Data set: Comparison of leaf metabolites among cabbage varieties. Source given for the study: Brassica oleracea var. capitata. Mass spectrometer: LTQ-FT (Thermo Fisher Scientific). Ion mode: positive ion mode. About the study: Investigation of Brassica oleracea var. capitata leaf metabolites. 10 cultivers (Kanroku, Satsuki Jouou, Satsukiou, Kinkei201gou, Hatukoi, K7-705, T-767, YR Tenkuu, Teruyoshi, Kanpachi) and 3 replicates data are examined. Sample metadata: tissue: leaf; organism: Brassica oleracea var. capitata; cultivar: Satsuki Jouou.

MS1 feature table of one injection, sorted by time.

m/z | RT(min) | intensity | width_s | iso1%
612.289 | 27.60 | 1.2e4 | 66 | -
224.185 | 27.63 | 1.7e4 | 38 | -
249.206 | 27.66 | 1.6e4 | 30 | -
223.532 | 27.66 | 7.2e3 | 34 | -
812.418 | 27.71 | 1.2e4 | 83 | -
811.376 | 27.75 | 2.2e4 | 796 | -
380.039 | 27.75 | 1.3e4 | 15 | -
843.454 | 27.75 | 1.0e4 | 30 | -
267.236 | 27.75 | 1.0e4 | 32 | -
811.878 | 27.78 | 6.5e3 | 29 | -
391.284 | 27.78 | 6.3e3 | 11 | -
142.097 | 27.82 | 1.1e4 | 31 | -
236.177 | 27.82 | 8.3e3 | 38 | -
223.534 | 27.85 | 1.1e4 | 26 | -
608.267 | 27.88 | 8.1e3 | 26 | -
241.074 | 27.93 | 1.1e4 | 15 | -
609.234 | 27.93 | 8.5e3 | 83 | -
1119.766 | 27.93 | 6.9e3 | 22 | -
539.621 | 27.97 | 1.2e4 | 21 | -
1102.621 | 27.97 | 9.6e3 | 105 | -
239.212 | 27.97 | 9.5e3 | 35 | -
540.946 | 28.00 | 5.3e4 | 57 | -
198.185 | 28.00 | 8.4e3 | 22 | -
309.997 | 28.04 | 1.4e4 | 99 | -
726.326 | 28.04 | 1.1e4 | 90 | -
324.207 | 28.04 | 7.9e3 | 19 | -
540.593 | 28.11 | 7.5e3 | 30 | -
1104.704 | 28.16 | 1.2e4 | 32 | -
811.440 | 28.16 | 7.2e3 | 60 | -
381.035 | 28.19 | 3.5e4 | 22 | -
249.206 | 28.22 | 1.3e4 | 27 | -
199.029 | 28.22 | 1.1e4 | 53 | -
143.118 | 28.22 | 6.9e3 | 27 | -
1123.720 | 28.22 | 6.8e3 | 34 | -
236.177 | 28.38 | 7.1e3 | 24 | -
224.185 | 28.41 | 2.2e4 | 60 | -
843.453 | 28.41 | 1.1e4 | 77 | -
382.029 | 28.44 | 2.1e4 | 56 | -
391.284 | 28.44 | 6.9e3 | 13 | -
381.035 | 28.51 | 2.8e4 | 24 | -
249.206 | 28.54 | 1.4e4 | 22 | -
405.196 | 28.54 | 1.3e4 | 17 | -
1121.731 | 28.63 | 1.5e4 | 137 | -
608.267 | 28.63 | 1.2e4 | 24 | -
266.232 | 28.66 | 5.2e4 | 183 | -
559.340 | 28.66 | 6.6e3 | 17 | -
811.401 | 28.69 | 2.8e4 | 41 | -
380.037 | 28.69 | 1.7e4 | 45 | -
493.117 | 28.69 | 1.6e4 | 41 | -
612.288 | 28.73 | 1.1e4 | 22 | -
376.020 | 28.73 | 7.3e3 | 35 | -
1118.796 | 28.73 | 5.2e3 | 15 | -
249.206 | 28.81 | 1.7e4 | 41 | -
235.173 | 28.81 | 9.6e3 | 63 | -
1120.644 | 28.81 | 6.0e3 | 26 | -
811.903 | 28.85 | 1.3e4 | 105 | -
207.159 | 28.85 | 8.2e3 | 21 | -
811.878 | 28.88 | 6.6e3 | 57 | -
540.927 | 28.91 | 9.4e3 | 54 | -
540.957 | 28.91 | 6.1e3 | 17 | -
223.538 | 28.95 | 1.2e4 | 29 | -
641.270 | 28.98 | 1.6e4 | 155 | -
378.039 | 29.03 | 5.1e4 | 211 | -
382.029 | 29.03 | 2.2e4 | 26 | -
308.000 | 29.03 | 1.9e4 | 37 | -
1147.756 | 29.03 | 7.9e3 | 9 | -
1102.740 | 29.03 | 7.9e3 | 20 | -
377.047 | 29.07 | 8.7e3 | 43 | -
811.440 | 29.07 | 8.1e3 | 17 | -
198.185 | 29.10 | 1.2e4 | 17 | -
324.207 | 29.10 | 9.7e3 | 61 | -
1124.600 | 29.10 | 8.4e3 | 43 | -
810.955 | 29.10 | 8.0e3 | 28 | -
377.032 | 29.13 | 1.4e4 | 113 | -
142.097 | 29.13 | 1.1e4 | 28 | -
223.539 | 29.16 | 9.0e3 | 13 | -
381.035 | 29.25 | 3.0e4 | 39 | -
380.038 | 29.28 | 1.4e4 | 22 | -
308.000 | 29.28 | 1.4e4 | 22 | -
239.212 | 29.31 | 7.5e3 | 22 | -
379.010 | 29.31 | 5.9e3 | 17 | -
612.289 | 29.35 | 1.2e4 | 22 | -
709.480 | 29.35 | 8.5e3 | 17 | -
541.280 | 29.38 | 2.8e4 | 11 | -
1495.770 | 29.38 | 1.7e4 | 47 | -
376.020 | 29.38 | 5.4e3 | 24 | -
382.029 | 29.41 | 2.2e4 | 22 | -
249.206 | 29.41 | 2.1e4 | 43 | -
1147.754 | 29.46 | 9.8e3 | 37 | -
810.436 | 29.49 | 2.0e4 | 233 | -
224.185 | 29.49 | 1.6e4 | 8 | -
199.029 | 29.49 | 1.1e4 | 67 | -
1118.793 | 29.49 | 4.5e3 | 15 | -
142.097 | 29.53 | 1.2e4 | 26 | -
381.035 | 29.56 | 2.7e4 | 26 | -
626.278 | 29.56 | 7.7e3 | 30 | -
613.210 | 29.63 | 8.6e3 | 13 | -
726.345 | 29.63 | 8.1e3 | 52 | -
266.232 | 29.68 | 4.9e4 | 37 | -
346.259 | 29.71 | 2.2e4 | 8 | -
309.997 | 29.71 | 1.4e4 | 42 | -
1133.741 | 29.75 | 1.1e4 | 21 | -
1104.704 | 29.75 | 9.2e3 | 65 | -
324.207 | 29.75 | 7.4e3 | 26 | -
551.334 | 29.75 | 6.6e3 | 22 | -
224.185 | 29.81 | 1.7e4 | 9 | -
241.074 | 29.81 | 1.5e4 | 39 | -
1101.733 | 29.81 | 1.2e4 | 21 | -
811.439 | 29.81 | 8.2e3 | 61 | -
540.927 | 29.84 | 1.2e4 | 67 | -
541.280 | 29.89 | 2.0e4 | 33 | -
1126.687 | 29.89 | 1.1e4 | 46 | -
381.035 | 29.92 | 3.3e4 | 11 | -
224.185 | 29.99 | 1.7e4 | 29 | -
1118.764 | 29.99 | 1.1e4 | 47 | -
142.097 | 29.99 | 9.4e3 | 17 | -
811.903 | 30.02 | 1.1e4 | 22 | -
834.406 | 30.06 | 7.5e3 | 20 | -
381.035 | 30.11 | 3.2e4 | 9 | -
199.029 | 30.11 | 1.4e4 | 18 | -
1124.599 | 30.14 | 1.1e4 | 67 | -
266.232 | 30.18 | 4.9e4 | 72 | -
382.029 | 30.18 | 2.3e4 | 22 | -
551.852 | 30.18 | 2.1e4 | 141 | -
629.260 | 30.18 | 2.1e4 | 8 | -
308.000 | 30.18 | 1.5e4 | 30 | -
818.896 | 30.18 | 1.1e4 | 30 | -
541.280 | 30.24 | 2.3e4 | 28 | -
540.604 | 30.24 | 9.6e3 | 32 | -
239.212 | 30.24 | 7.5e3 | 28 | -
249.206 | 30.28 | 1.7e4 | 30 | -
377.046 | 30.33 | 1.2e4 | 26 | -
224.185 | 30.36 | 1.4e4 | 21 | -
640.286 | 30.36 | 9.1e3 | 18 | -
1102.738 | 30.36 | 8.5e3 | 48 | -
381.035 | 30.39 | 3.0e4 | 19 | -
376.021 | 30.39 | 7.1e3 | 46 | -
1126.685 | 30.43 | 1.0e4 | 42 | -
235.185 | 30.46 | 5.6e3 | 20 | -
1120.646 | 30.46 | 5.2e3 | 13 | -
469.361 | 30.49 | 6.9e3 | 44 | -
308.000 | 30.54 | 2.2e4 | 24 | -
142.097 | 30.54 | 9.0e3 | 15 | -
1101.766 | 30.54 | 8.5e3 | 51 | -
249.206 | 30.58 | 1.7e4 | 11 | -
241.074 | 30.58 | 1.3e4 | 21 | -
1104.705 | 30.58 | 1.2e4 | 44 | -
819.415 | 30.58 | 1.1e4 | 29 | -
811.901 | 30.58 | 1.1e4 | 48 | -
235.173 | 30.58 | 7.8e3 | 20 | -
1147.758 | 30.61 | 9.3e3 | 37 | -
309.997 | 30.64 | 1.6e4 | 68 | -
381.035 | 30.71 | 3.4e4 | 20 | -
818.412 | 30.71 | 2.9e4 | 38 | -
610.211 | 30.71 | 1.6e4 | 37 | -
224.185 | 30.71 | 1.5e4 | 31 | -
142.097 | 30.71 | 9.2e3 | 13 | -
199.029 | 30.76 | 1.3e4 | 18 | -
198.185 | 30.83 | 1.3e4 | 52 | -
381.035 | 30.89 | 3.1e4 | 31 | -
249.206 | 30.89 | 2.0e4 | 35 | -
308.000 | 30.89 | 1.9e4 | 22 | -
239.212 | 30.93 | 1.2e4 | 20 | -
664.490 | 30.93 | 9.1e3 | 31 | -
1119.768 | 30.93 | 6.9e3 | 15 | -
379.045 | 30.93 | 6.6e3 | 18 | -
1120.647 | 30.93 | 6.5e3 | 22 | -
545.943 | 30.98 | 9.7e3 | 31 | -
223.546 | 31.01 | 9.2e3 | 29 | -
380.040 | 31.04 | 1.4e4 | 33 | -
540.939 | 31.04 | 9.4e3 | 42 | -
378.017 | 31.04 | 9.1e3 | 81 | -
207.159 | 31.04 | 7.0e3 | 14 | -
495.114 | 31.13 | 2.0e4 | 86 | -
726.345 | 31.13 | 9.4e3 | 16 | -
843.454 | 31.13 | 8.8e3 | 56 | -
541.281 | 31.16 | 2.7e4 | 42 | -
309.997 | 31.16 | 1.3e4 | 48 | -
810.955 | 31.16 | 7.4e3 | 28 | -
493.117 | 31.23 | 1.9e4 | 76 | -
726.376 | 31.31 | 8.4e3 | 38 | -
249.206 | 31.35 | 1.7e4 | 19 | -
1146.753 | 31.35 | 1.1e4 | 32 | -
1101.736 | 31.35 | 1.1e4 | 25 | -
695.464 | 31.35 | 9.3e3 | 13 | -
378.039 | 31.38 | 5.2e4 | 156 | -
308.000 | 31.38 | 1.6e4 | 56 | -
142.097 | 31.38 | 1.2e4 | 19 | -
315.093 | 31.38 | 1.1e4 | 75 | -
540.927 | 31.38 | 1.1e4 | 57 | -
199.029 | 31.38 | 8.6e3 | 41 | -
812.419 | 31.48 | 1.6e4 | 24 | -
1118.764 | 31.48 | 1.1e4 | 91 | -
381.035 | 31.52 | 3.3e4 | 16 | -
541.281 | 31.52 | 2.7e4 | 14 | -
541.615 | 31.52 | 1.2e4 | 12 | -
223.546 | 31.52 | 1.1e4 | 20 | -
378.049 | 31.52 | 8.2e3 | 14 | -
266.235 | 31.52 | 6.9e3 | 12 | -
1125.608 | 31.52 | 6.0e3 | 25 | -
